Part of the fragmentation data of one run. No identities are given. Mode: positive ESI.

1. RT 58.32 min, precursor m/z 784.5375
mass/charge        Int.
=======================
   184.0674         999
   185.0448          57
   219.2349          28
   437.4081          25
   565.4855          31
   599.5273         434
   643.6616         103
   725.6936          21
   752.5272          56
   766.7152          50
   767.5945          63

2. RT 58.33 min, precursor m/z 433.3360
mass/charge        Int.
=======================
    85.1032         464
   127.0682         567
   141.0814         715
   148.9852         275
   167.0728          27
   215.1433          22
   223.2041          23
   245.0209          21
   275.1436         999
   279.1768          50
   287.1802          27
   289.0780         996
   293.1289         325
   307.2352         308
   320.8982          89
   321.6892          27
   323.0884          55
   331.2872          22
   345.0088          23
   348.3647          42
   349.3167          30
   377.1638         309
   378.1412          32
   386.0979          29
   397.4688          46
   414.7999          26
   415.4398         458
   416.4977          56

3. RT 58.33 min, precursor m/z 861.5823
mass/charge        Int.
=======================
    97.0658          78
   107.0503          54
   135.0817          61
   163.1133         112
   184.0752         132
   191.1449          41
   205.1606         196
   219.1765         999
   334.1798          83
   552.3488         115
   770.5194          48

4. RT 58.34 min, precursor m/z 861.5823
mass/charge        Int.
=======================
   219.1029         102
   468.2072          28
   524.3881          32
   552.3726         519
   574.2397          29
   580.3340          30
   620.2689         211
   648.3763          24
   676.3167         189
   770.5353         999
   771.2792          31
   788.6338          25
   797.9099          28
   798.5359          85
   826.5037          43
   843.6470          36
   844.6353          70

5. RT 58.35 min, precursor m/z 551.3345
mass/charge        Int.
=======================
    95.0865          21
   268.2661          53
   281.2979          32
   282.2819         111
   285.2932          27
   295.3145          22
   296.2614          32
   296.2976          86
   299.3086          63
   310.3129          60
   313.3243          48
   327.0810          39
   327.3398          22
   383.1444         324
   439.2074         999
   495.2709         272

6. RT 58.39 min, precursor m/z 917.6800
mass/charge        Int.
=======================
   267.0956          93
   283.1510         385
   311.2521          96
   367.4235         168
   369.2566         117
   415.2152         142
   443.6682         100
   449.3275         136
   469.4477         326
   470.5137         341
   471.4062         482
   475.4349         149
   477.4354         190
   489.5928          90
   500.5629         188
   501.3495         288
   523.5902         106
   531.6123         105
   554.4426         105
   628.2886         130
   631.4672         110
   638.1246          92
   641.5695         162
   643.4218         160
   681.0427         164
   702.6536          95
   771.9729         166
   783.8689         104
   823.6121         194
   828.5388         122
   832.6447         203
   861.5677         331
   864.9109         201
   882.6880         225
   889.5674         175
   899.6526         999

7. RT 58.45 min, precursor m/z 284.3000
mass/charge        Int.
=======================
   101.1076          31
   143.1790          23
   150.0877          23
   151.1594          30
   157.0745          26
   158.1964         127
   163.1734          24
   200.1958          41
   212.2172          23
   213.1947          30
   230.2889          26
   247.3056          67
   248.2329         225
   249.2616         605
   266.2360         483
   267.2647         999
   268.0126          29

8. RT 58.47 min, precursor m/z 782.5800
mass/charge        Int.
=======================
   184.0013         999
   260.1183          53
   346.1535          68
   564.3254         142
   599.5093          24
   641.5956         149
   723.5221          98
   764.6266          22
   765.6429          29
   782.5797          24

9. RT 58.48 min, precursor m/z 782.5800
mass/charge        Int.
=======================
   184.0032         999
   260.1000          51
   346.1703          64
   564.3057         127
   599.6096          25
   641.5626         128
   723.4630         113
   764.6741          36
   765.6373          24
   782.5778          24

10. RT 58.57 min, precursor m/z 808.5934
mass/charge        Int.
=======================
   184.0237         999
   185.0145          23
   370.2704          62
   371.1877          56
   588.4944          56
   589.4216         138
   590.4197          64
   623.5455         250
   667.6854          63
   749.5996          58
   752.4150         153
   790.5739          42

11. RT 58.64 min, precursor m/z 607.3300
mass/charge        Int.
=======================
   159.0527          28
   215.1017          29
   216.1258          29
   223.0860          60
   224.0149          38
   241.0410          81
   242.0570          60
   243.1230          41
   244.1090          23
   271.1982          95
   272.1824         133
   273.1954          76
   279.0912         180
   280.0820         210
   281.1186          98
   297.0928          74
   298.1003          96
   299.1758          36
   323.2327          50
   335.1514         176
   336.1662         340
   337.1761         231
   354.2101          47
   355.2260          23
   400.1890          25
   401.1431          30
   438.1495          45
   493.2525          56
   494.2073         169
   495.2391         192
   549.2639          23
   550.2953         242
   551.3232         999
   552.0970          35
   588.6314          25
   589.5745          72

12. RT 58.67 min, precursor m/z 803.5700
mass/charge        Int.
=======================
   173.1588          28
   184.0754         158
   211.1871          32
   219.1764         999
   220.1798         878
   221.1828         176
   266.0653          26
   269.2805          31
   271.0506          26
   357.1135          29
   443.9683          32
   480.5094          31
   696.3511          32
   706.4537          34

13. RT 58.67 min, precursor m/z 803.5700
mass/charge        Int.
=======================
   203.1862          73
   204.1546          43
   219.1034         999
   220.1134         826
   221.1293         200
   560.3176          21
   561.2234          53
   562.2870          60
   618.4178          28
   674.5917          28
   728.6681          20
   729.7216          81
   730.5360         115
   784.6018          40
   785.7158         171
   786.5266         452

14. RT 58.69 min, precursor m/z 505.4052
mass/charge        Int.
=======================
   123.1228          44
   151.9801          30
   166.0829          25
   183.1523          35
   199.2349          23
   251.2462          38
   253.1843          55
   267.2644          44
   282.1044          46
   283.0016          48
   302.0264          28
   308.3373          37
   337.2970          56
   363.3123          24
   364.2634          28
   395.3681          54
   397.4139          38
   398.2212          26
   405.4139          22
   417.2629          34
   421.4918          45
   433.3174         112
   434.6931          41
   445.3782          66
   451.4970          63
   459.5153          34
   469.4503         110
   487.4785         999
   488.3957         654
   489.0997          43
   496.9095          60

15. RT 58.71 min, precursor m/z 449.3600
mass/charge        Int.
=======================
    85.0878         262
    99.0788         183
   141.0994         573
   142.0691         542
   143.0550         155
   149.0002         103
   150.0984          37
   151.0290          60
   289.1456         319
   290.1320         999
   291.0982         907
   307.2156          35
   308.2203         179
   309.2763         210
   359.3936          22
   377.4644          34
   403.4039          36
   413.4927          78
   430.4343         104
   431.3996         487
   433.2357          20

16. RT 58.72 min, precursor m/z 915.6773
mass/charge        Int.
=======================
   261.0080          26
   311.3081          52
   323.1708          33
   329.3559          27
   345.2477          41
   369.2024         221
   386.2814          68
   469.4244         999
   470.0749          30
   528.7136          22
   563.3006          20
   575.3510          33
   583.3507          32
   610.8626          32
   639.2499          37
   640.2223          25
   647.5824          45
   671.6869          49
   677.4090          25
   696.2260          36
   709.7379          43
   715.9612          21
   729.6465          38
   733.4211          40
   775.8879          21
   786.5874          23
   787.8043          25
   841.7849          22
   856.7346          41
   859.5558         272
   883.6909          45
   887.6982          39
   897.2291          40
   897.9276          71
   898.6798          68

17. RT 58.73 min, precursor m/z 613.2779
mass/charge        Int.
=======================
    95.0866         173
    97.1024          46
   109.1024         109
   111.1180          28
   123.1179          60
   168.1392          38
   180.1382          25
   197.1652          37
   239.2400          34
   311.2966          61
   312.3015          23
   340.0082         225
   444.1843         100
   445.1885          94
   499.2424          84
   500.2478         518
   501.2514         999
   556.3088          76
   557.3144         264
   557.9184          22

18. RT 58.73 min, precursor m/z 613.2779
mass/charge        Int.
=======================
   239.2282         342
   339.9761         233
   358.2089          21
   499.3778          20
   500.2913          80
   501.3608          77
   555.4884         121
   556.3804         812
   557.3564         794
   594.6814          43
   596.1960         999

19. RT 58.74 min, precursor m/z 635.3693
mass/charge        Int.
=======================
   161.0758          51
   187.0538          36
   225.0350         179
   243.1000         121
   253.1055         197
   281.1217          41
   299.1841          25
   309.2423          32
   337.2081         176
   365.2557          46
   429.2504         999
   430.2651          39
   579.3632         205
   616.6296          24
   617.5497          47

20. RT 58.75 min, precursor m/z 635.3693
mass/charge        Int.
=======================
   161.0795          59
   187.0201          40
   225.0519         173
   243.1101         112
   253.0924         198
   281.1206          34
   299.1843          25
   309.1624          45
   337.2043         179
   365.2466          42
   429.2231         999
   430.2866          30
   579.3677         224
   616.5555          26
   617.5647          26

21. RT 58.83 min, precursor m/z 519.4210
mass/charge        Int.
=======================
   236.2319          20
   237.2541          22
   253.2163          36
   254.2584          30
   263.2667          62
   264.2177          25
   281.2437         149
   282.6994          22
   285.2509          22
   291.2552          28
   333.2796          22
   339.2745          22
   363.7534          22
   393.2451          23
   445.4755          35
   447.4476         194
   449.4419          23
   455.4562          20
   459.4649          65
   461.5043          39
   463.4844          46
   465.5179          40
   473.4820          29
   476.1282          48
   477.4224          62
   483.3997         100
   484.1852          21
   487.4364          41
   491.5106          52
   500.5347         108
   501.4570         999
   502.4825         178
   503.3348          25
   504.1979          51

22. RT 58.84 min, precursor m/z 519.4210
mass/charge        Int.
=======================
   193.1266          24
   224.2815          21
   253.2802          37
   254.1418          39
   255.2990          32
   262.3218          22
   281.2881         141
   282.2939          20
   356.2245          20
   389.2796          24
   393.2913          39
   405.4265          34
   421.4126          56
   429.4703          35
   435.3575          45
   446.4442          31
   447.4177         186
   448.8831          33
   459.3839          39
   463.4217          51
   465.4919          55
   473.5215          69
   475.5688          35
   477.4096          66
   483.5782          58
   487.3845          47
   491.5295          43
   500.5238         114
   501.4602         999
   502.4640         148
   504.2917          31
   511.0255          31

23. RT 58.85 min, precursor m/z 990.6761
mass/charge        Int.
=======================
   149.0619          22
   163.1133          26
   205.1235          45
   219.1766         379
   323.1508          67
   379.2144          29
   415.1760          25
   471.2059         999
   527.2689         504
   563.2341         249
   583.3328         611
   619.2381          34
   619.3127          62
   637.2729          53
   639.3942         163
   675.3652          68
   695.4566         164
   731.4260          82
   787.4782          27
   899.6262          24

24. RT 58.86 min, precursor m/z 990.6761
mass/charge        Int.
=======================
   471.2279         278
   527.2650         147
   563.2893          51
   583.3564         216
   619.2914          37
   635.8060          67
   637.2176         999
   639.4307          33
   675.4630          55
   691.7074          39
   693.1824         760
   694.1203          34
   695.3868          58
   731.5499          62
   747.3694          22
   749.2673         340
   804.8071          37
   805.4741          60

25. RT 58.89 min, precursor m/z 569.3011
mass/charge        Int.
=======================
   311.2976          29
   312.3011          39
   401.1107         146
   457.1741         999
   513.2375         190

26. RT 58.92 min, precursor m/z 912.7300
mass/charge        Int.
=======================
   284.8790         879
   290.2886         542
   297.3260         621
   343.2836         323
   350.1539         291
   368.3217         384
   413.3458         292
   466.3482         419
   504.5939         588
   553.4121         239
   563.4091         201
   600.6764         315
   610.2587         504
   652.6941         958
   657.6476         279
   663.6039         405
   668.6199         317
   669.6782         567
   670.6088         389
   671.5057         227
   680.5566         609
   681.9337         268
   693.4054         308
   695.1139         450
   708.4424         914
   710.0983         243
   720.8234         314
   757.5455         285
   852.5343         525
   856.4359         999
   857.4500         228
   868.4252         220
   877.6438         336
   880.7012         295
   882.3872         868
   894.4055         219

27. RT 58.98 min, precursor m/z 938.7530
mass/charge        Int.
=======================
   230.1945          75
   261.1573         104
   317.2112         384
   348.2866         123
   353.1890          96
   383.2898         113
   399.2495          87
   494.9212         146
   497.5242         103
   502.3181         211
   507.5891          75
   547.4821          78
   637.6565         101
   664.5044         224
   665.4467          85
   693.1196         126
   701.4766          99
   705.7002         115
   706.7473          86
   711.4961          81
   715.7059          84
   720.4407         999
   721.4521         309
   781.5565         157
   805.4563         118
   821.0260          78
   823.6523          95
   875.6969         148
   878.6073          77
   881.5919          84
   882.5791         811
   883.6654         119
   903.9862          82
   906.9791         187
   920.7347         422
   921.6490         732

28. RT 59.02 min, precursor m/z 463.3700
mass/charge        Int.
=======================
    85.0913         140
    86.1126          57
   111.1417          43
   141.1059         286
   142.1102         183
   143.1439          38
   151.0588          45
   155.1834         116
   157.1483          50
   183.1056          38
   249.2521          34
   277.1277          43
   289.1931         122
   290.1876         228
   291.1471         310
   295.2514         100
   303.0335          53
   304.2366         234
   305.1984         251
   307.1592          66
   308.2605         124
   309.2088         121
   321.3161          45
   322.2997         127
   323.2516         122
   333.3088          82
   347.3865          35
   351.2051         374
   391.4249         158
   403.4842          60
   407.4311          75
   409.4414          87
   417.4891          78
   435.4509          87
   445.4693         999
   446.3677         225

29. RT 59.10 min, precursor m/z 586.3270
mass/charge        Int.
=======================
   159.1111          88
   171.2057          95
   199.7937          64
   203.2004         134
   204.1733          91
   269.2406         538
   270.1642         183
   272.1405          85
   281.3044         100
   282.2708          56
   287.3343         190
   288.3024         126
   301.3073         115
   302.2835         159
   303.2082          66
   304.2675          59
   313.3131          69
   319.2725          98
   327.3256          65
   343.2213          96
   422.4476          63
   474.2729         280
   488.2531         298
   513.8454          59
   514.4878          83
   523.4455         115
   530.3755         999
   531.1197          71
   536.5903          62
   537.2352         168
   541.6356         179
   544.3350          65
   551.5142          67
   567.6646         182
   568.5899         636
   569.6102         375

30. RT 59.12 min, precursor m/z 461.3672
mass/charge        Int.
=======================
    99.0973         403
   113.1553          54
   141.0976         795
   149.0466          77
   155.1644         492
   287.0088          22
   289.1191         999
   303.1487         690
   307.2092         359
   321.1562         357
   405.2219          33
   443.4743          36

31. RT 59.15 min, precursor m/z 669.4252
mass/charge        Int.
=======================
   250.2325          78
   277.2950          72
   281.2731          31
   283.1953         118
   295.2063         411
   311.3687          80
   314.2483          43
   340.0053         314
   341.4117          36
   367.2302          40
   368.3285          31
   385.3181          38
   388.3076          54
   409.4282          40
   416.4523          46
   478.0449          33
   481.4898          34
   493.6000          41
   522.4803          33
   551.3864          48
   563.3696          37
   570.3537          40
   579.4022          50
   611.4990         452
   613.4161          73
   623.4545          75
   624.4223         418
   633.5977          48
   634.7109         103
   635.5219          41
   637.4425          31
   640.4104          37
   650.6341         142
   651.6412         531
   652.5577         999
   653.6567          45

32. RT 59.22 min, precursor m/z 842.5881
mass/charge        Int.
=======================
   184.0805         361
   259.2351         161
   311.3360         147
   410.2928          36
   451.3542          68
   459.2771          58
   542.3452          75
   560.4423          36
   565.4247          35
   572.4320          38
   583.5803          45
   586.9010          73
   596.5776          57
   622.5851          36
   655.5261         149
   657.6486         407
   680.1429          72
   699.6194          44
   701.6420         244
   709.7600          56
   727.4475          41
   731.5182          72
   740.5994         117
   779.7288          38
   783.5100         210
   784.6908         119
   785.7025          65
   786.5507         260
   787.4991         999
   789.4633          54
   797.5282          36
   799.5437          95
   807.6744         547
   823.8358          65
   824.7982         383
   825.5341         224

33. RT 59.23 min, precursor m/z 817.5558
mass/charge        Int.
=======================
   163.1129          67
   178.9436          20
   179.1087          44
   184.0752         999
   185.0786         132
   186.0798          40
   219.1763         628
   325.3234          53
   326.3279          62
   327.3224          21
   443.1771          25
   497.4611          22
   598.3734          44
   735.4009          21
   796.0909          21

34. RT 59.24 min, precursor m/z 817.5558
mass/charge        Int.
=======================
   178.9837          24
   184.0057         146
   185.0927          38
   203.1120          32
   219.0947         622
   364.1238          45
   470.2372         208
   489.1233          21
   526.3297         224
   554.4398          50
   576.2786         180
   582.3903          92
   598.4784          56
   611.3213          20
   632.3362         420
   676.6836          51
   686.4767          23
   687.5554          62
   688.4155         999
   717.6458          27
   742.4666          20
   743.7485          68
   744.4427         357
   757.4658          39
   758.5433          29
   760.5763          64
   761.5170         203
   771.6248          33
   772.5160         255
   773.5880          24
   774.5605          20
   782.6077          30
   798.6670          24
   799.6331          93
   800.5994          91

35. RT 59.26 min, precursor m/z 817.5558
mass/charge        Int.
=======================
   179.1129          23
   184.0105         103
   185.0558          24
   203.1212          31
   219.1107         644
   219.9445          23
   470.1950         255
   489.1650          24
   525.7018          33
   526.3073         257
   576.2264         158
   581.7073          24
   582.4150         121
   597.3854          31
   598.4572          41
   599.5458          24
   632.3367         353
   676.6284          75
   688.3420         999
   689.2087          42
   717.7001          20
   744.3323         442
   757.7021          30
   758.5830          22
   760.8960          73
   761.5275         162
   772.4698         221
   782.5929          48
   789.4419          21
   799.8146         107
   800.6240          84

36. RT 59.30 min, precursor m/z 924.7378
mass/charge        Int.
=======================
   311.3736          73
   468.8745         138
   472.3403         374
   532.5171         178
   535.3693          89
   572.4762         399
   590.5337          53
   601.6323         104
   602.5698         127
   623.5112          78
   638.5721         185
   655.7024         199
   671.3719         237
   682.4177         203
   684.6984         305
   693.8094         114
   706.5530         999
   800.3063          61
   803.4768         148
   809.8113          59
   813.4172         163
   826.6053         101
   862.5481         239
   868.5648         119
   906.9231         134
   907.7042         230

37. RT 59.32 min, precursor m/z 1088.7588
mass/charge        Int.
=======================
   284.2904         238
   311.2250          72
   313.2346          80
   347.2527          97
   393.3748         199
   425.0969         247
   477.4338         166
   498.2907         132
   526.4207         306
   610.6135         274
   612.5734         118
   654.8160         248
   657.0181         424
   663.5216         137
   665.7272         125
   672.2000         101
   681.5835         118
   735.6792         215
   760.7877         171
   781.3251         126
   790.8250         362
   797.7728         190
   847.6144         146
   885.5964         166
   903.5974          97
   922.6198         264
   959.6409         410
   975.9272         126
   978.4756          73
  1032.4912         107
  1035.8547         271
  1036.5078         290
  1061.5535         185
  1071.0808         470
  1071.7148         999
  1072.9507         120

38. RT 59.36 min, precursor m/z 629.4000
mass/charge        Int.
=======================
   144.9940          68
   163.1388          56
   175.1138          46
   263.3260          46
   265.2932          71
   266.2967          79
   269.3396          50
   289.3250          71
   290.2367          82
   333.4099          52
   340.3430          67
   341.2668         999
   342.2823         721
   345.4178         304
   346.2795         161
   348.2888         143
   350.4233          47
   373.3800          50
   377.2677         206
   390.3349         180
   404.4613         141
   418.3605          68
   461.5084          93
   475.4803          99
   489.4421          64
   555.4654          53
   569.5074          65
   570.4160          78
   572.2657          45
   573.4484         138
   593.6597          53
   594.7003         131
   610.7197         217
   611.6051         564
   612.5289         817
   613.3174          48

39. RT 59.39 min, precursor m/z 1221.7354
mass/charge        Int.
=======================
   443.1795          71
   499.2449         999
   500.2360          21
   555.3073         621
   611.3705         135

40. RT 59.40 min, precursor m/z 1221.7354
mass/charge        Int.
=======================
   443.1821          31
   499.2725         330
   555.3290         330
   611.3853         999
   612.1196          39

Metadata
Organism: Mus musculus
Mass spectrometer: LTQ Orbitrap Velos
Preparation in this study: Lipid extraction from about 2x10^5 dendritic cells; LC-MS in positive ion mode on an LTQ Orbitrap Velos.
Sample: time: 12 h; treatment: West Nile virus wild type (WNV-NY); material: dendritic cells; method: lipidomics, positive mode, LTQ Orbitrap Velos
Project: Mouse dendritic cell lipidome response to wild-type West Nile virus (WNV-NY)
